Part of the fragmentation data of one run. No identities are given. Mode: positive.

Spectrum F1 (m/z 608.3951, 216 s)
89.060:999 133.089:614 147.082:578 229.124:500 229.157:799 287.062:535 309.180:478 315.044:471 319.223:471 353.182:485

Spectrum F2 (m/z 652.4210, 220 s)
89.060:252 133.088:999 177.118:198 180.102:223 498.039:191 602.020:274

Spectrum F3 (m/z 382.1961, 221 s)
70.067:568 86.098:651 89.060:999 120.081:591 170.046:628 249.127:628 256.093:568 291.003:538 312.880:477 379.678:772

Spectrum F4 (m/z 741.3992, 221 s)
72.082:11 259.129:11 314.201:16 377.397:11 739.295:11 741.389:999

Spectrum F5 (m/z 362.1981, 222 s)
89.064:807 121.105:469 149.059:931 177.117:395 191.071:440 230.131:446 325.095:440 359.170:576 359.688:999 360.190:469

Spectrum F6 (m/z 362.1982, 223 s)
86.099:151 120.082:75 209.077:128 233.896:68 359.186:71 362.193:999

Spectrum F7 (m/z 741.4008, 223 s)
741.389:999

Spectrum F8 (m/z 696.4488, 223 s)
89.061:999 133.085:695 166.093:206 177.112:349 229.109:304 242.171:176 284.137:173 459.480:185 475.706:182 531.199:182

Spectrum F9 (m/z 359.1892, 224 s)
72.046:261 86.098:999 90.977:276 120.084:288 133.088:505 174.071:296 199.184:316 277.098:359 277.877:296 337.171:430

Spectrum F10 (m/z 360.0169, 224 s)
84.046:295 86.097:999 89.060:256 111.044:262 188.918:262 199.182:302 206.929:285 227.176:382 245.190:305 251.083:272

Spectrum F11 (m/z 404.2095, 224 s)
99.046:822 120.083:787 121.068:539 245.184:601 309.906:584 334.884:530 349.182:681 363.133:530 401.200:698 401.692:999

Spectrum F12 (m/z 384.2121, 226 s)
89.061:550 120.080:318 129.054:355 133.085:432 146.121:302 253.078:383 282.996:285 359.684:293 381.703:999 382.218:375

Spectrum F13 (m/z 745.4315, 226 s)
133.087:552 329.173:280 568.865:254 741.395:359 742.390:955 743.383:999

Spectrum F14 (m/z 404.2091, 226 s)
110.103:770 120.082:999 144.084:698 217.068:710 256.053:891 278.977:686 317.000:746 344.774:722 387.197:710 401.183:830

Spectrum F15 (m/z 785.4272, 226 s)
546.126:999

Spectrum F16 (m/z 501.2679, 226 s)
70.066:480 212.957:395 217.112:457 229.156:999 485.210:694 486.225:412 497.270:390 498.247:677 498.751:802 499.248:457

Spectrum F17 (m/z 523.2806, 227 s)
86.097:644 143.119:778 195.126:597 259.166:516 270.181:999 329.182:476 365.179:503 448.961:570 520.768:751 521.262:510

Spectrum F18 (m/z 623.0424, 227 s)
331.956:129 393.973:161 413.978:104 415.973:138 455.987:186 475.992:196 477.990:368 540.006:999 541.009:147 558.017:327

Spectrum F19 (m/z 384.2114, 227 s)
116.071:400 163.099:393 180.107:462 257.118:675 288.134:393 314.959:468 331.212:985 344.041:393 367.133:434 382.183:999

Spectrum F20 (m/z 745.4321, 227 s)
427.210:755 664.033:999

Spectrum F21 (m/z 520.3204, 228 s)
86.099:232 171.115:518 172.120:208 185.163:269 259.166:212 270.183:999 318.176:344 329.188:276 383.261:354 454.225:376

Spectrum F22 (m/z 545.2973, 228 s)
116.073:285 128.070:389 133.084:357 173.097:276 219.091:380 303.173:389 391.179:335 542.268:999 542.784:520 543.276:506

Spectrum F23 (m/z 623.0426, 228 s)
331.954:82 393.972:187 413.979:124 415.973:130 455.988:179 475.996:192 477.990:327 540.007:999 541.007:105 558.016:299

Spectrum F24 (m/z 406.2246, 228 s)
69.035:530 89.059:835 113.058:547 133.087:440 136.081:480 381.696:457 403.199:920 403.712:999 404.202:587 404.708:615

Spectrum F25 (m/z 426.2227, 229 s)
89.062:574 120.084:605 131.083:574 133.085:474 162.920:555 166.087:506 235.111:456 413.127:462 423.714:999 424.194:562

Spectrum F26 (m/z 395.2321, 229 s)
89.061:90 133.087:54 144.080:41 177.113:141 221.143:28 226.125:40 271.121:999 272.128:427 287.147:29 330.130:28

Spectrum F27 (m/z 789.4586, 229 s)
133.089:252 177.060:263 181.025:469 225.129:232 622.024:298 785.413:542 786.408:999 787.432:221

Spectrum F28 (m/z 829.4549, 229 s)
211.100:692 217.118:999 229.155:823 304.142:703 429.271:989 609.298:681 623.031:802 827.319:648

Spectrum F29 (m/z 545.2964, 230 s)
89.062:255 133.087:424 177.114:202 180.105:253 217.105:191 229.162:249 393.212:260 542.282:999 542.779:983 543.281:667

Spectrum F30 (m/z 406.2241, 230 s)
89.060:54 99.041:29 166.095:41 192.077:34 260.101:31 403.214:31 403.705:51 404.202:151 404.702:32 406.218:999

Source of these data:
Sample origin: Homo sapiens
Instrument: maXis
Preparation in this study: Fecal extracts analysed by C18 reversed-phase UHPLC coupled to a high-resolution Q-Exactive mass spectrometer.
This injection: material: feces; clinical group: Crohn's disease
Project: IBD Severity Part 2 Human Samples
